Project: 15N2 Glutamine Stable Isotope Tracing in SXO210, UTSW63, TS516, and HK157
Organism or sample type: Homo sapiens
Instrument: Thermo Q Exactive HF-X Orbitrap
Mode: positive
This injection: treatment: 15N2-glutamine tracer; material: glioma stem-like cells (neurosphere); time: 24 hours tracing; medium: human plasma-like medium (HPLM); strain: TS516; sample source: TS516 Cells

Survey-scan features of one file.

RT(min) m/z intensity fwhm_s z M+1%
8.88 385.976 7.2e4 7 - -
8.88 363.995 5.9e4 10 - -
8.88 106.106 4.9e4 15 - -
8.88 379.036 4.7e4 7 - -
8.88 124.085 4.4e4 14 - -
8.88 577.077 3.7e4 10 - -
8.88 169.133 2.8e4 15 - -
8.88 160.096 2.1e4 10 - -
8.89 267.038 2.9e5 10 - -
8.89 348.021 2.9e5 9 - -
8.89 327.036 2.0e5 9 - -
8.89 357.054 1.8e5 8 - -
8.89 107.089 1.3e5 12 - -
8.89 224.839 1.2e5 9 - -
8.89 98.984 9.5e4 10 - -
8.89 362.013 8.9e4 12 - -
8.89 373.028 6.1e4 6 - -
8.89 106.066 5.1e4 13 - -
8.89 135.024 4.8e4 8 - -
8.89 115.041 4.5e4 5 - -
8.89 769.119 3.1e4 9 - -
8.91 325.054 2.7e5 8 - -
8.91 91.054 1.9e5 7 - -
8.91 283.011 1.7e5 9 - -
8.91 326.052 1.6e5 8 - -
8.91 346.039 1.6e5 8 - -
8.91 347.036 1.6e5 8 - -
8.91 447.066 1.5e5 8 - -
8.91 448.062 1.2e5 9 - -
8.91 370.003 8.8e4 9 - -
8.91 289.019 6.9e4 14 - -
8.91 126.055 6.6e4 13 - -
8.91 327.048 6.0e4 9 - -
8.91 449.059 6.0e4 7 - -
8.91 268.035 5.1e4 8 - -
8.91 732.551 4.0e4 22 - -
8.91 832.149 2.5e4 7 - -
8.91 450.057 2.4e4 6 - -
8.91 112.075 2.4e4 47 - -
8.93 114.044 7.4e4 8 - -
8.93 304.993 6.7e4 12 - -
8.93 368.022 5.4e4 8 - -
8.93 293.133 5.3e4 8 - -
8.93 443.961 4.3e4 12 - -
8.93 390.987 4.3e4 10 - -
8.93 168.065 4.1e4 9 - -
8.93 176.102 3.3e4 10 - -
8.93 166.051 3.3e4 8 - -
8.93 244.932 3.2e4 11 - -
8.93 260.906 2.4e4 12 - -
8.95 213.047 1.9e5 17 - -
8.95 113.047 1.9e5 9 - -
8.95 262.050 1.3e5 21 - -
8.95 398.974 8.2e4 10 - -
8.95 290.144 7.1e4 11 - -
8.95 646.042 6.5e4 10 - -
8.95 262.102 5.0e4 12 - -
8.95 127.051 4.4e4 9 - -
8.95 228.231 3.8e4 54 - -
8.95 127.039 3.6e4 20 - -
8.95 400.970 2.8e4 6 - -
8.97 359.006 3.8e5 8 1 9
8.97 139.051 3.5e5 10 - -
8.97 376.992 3.5e5 20 - -
8.97 631.065 2.4e5 10 1 48
8.97 187.072 2.1e5 9 - -
8.97 378.989 1.7e5 8 - -
8.97 630.068 1.5e5 10 - -
8.97 608.086 1.3e5 10 - -
8.97 427.986 1.3e5 9 - -
8.97 96.044 1.1e5 15 - -
8.97 392.966 1.1e5 20 - -
8.97 652.050 1.1e5 10 - -
8.97 380.987 9.7e4 9 - -
8.97 315.084 9.3e4 9 - -
8.97 145.062 7.4e4 9 - -
8.97 394.962 7.1e4 6 - -
8.97 414.948 6.7e4 9 - -
8.97 97.041 6.0e4 10 - -
8.97 690.006 5.1e4 12 - -
8.97 294.100 4.6e4 12 - -
8.97 396.961 4.6e4 6 - -
8.97 112.895 4.1e4 9 - -
8.97 406.005 4.1e4 13 - -
8.97 262.110 3.9e4 21 - -
8.99 186.075 2.5e5 12 - -
8.99 426.989 2.2e5 10 - -
8.99 609.083 2.0e5 12 1 59
8.99 144.065 1.5e5 10 - -
8.99 653.046 1.4e5 13 1 49
8.99 647.039 1.1e5 10 1 55
8.99 405.008 1.1e5 8 - -
8.99 669.021 9.6e4 10 1 58
8.99 768.119 7.4e4 14 - -
8.99 442.963 6.9e4 9 - -
8.99 428.983 6.6e4 7 - -
8.99 122.057 6.1e4 6 - -
8.99 691.003 6.1e4 8 1 52
8.99 392.983 5.4e4 3 - -
8.99 375.936 4.2e4 13 - -
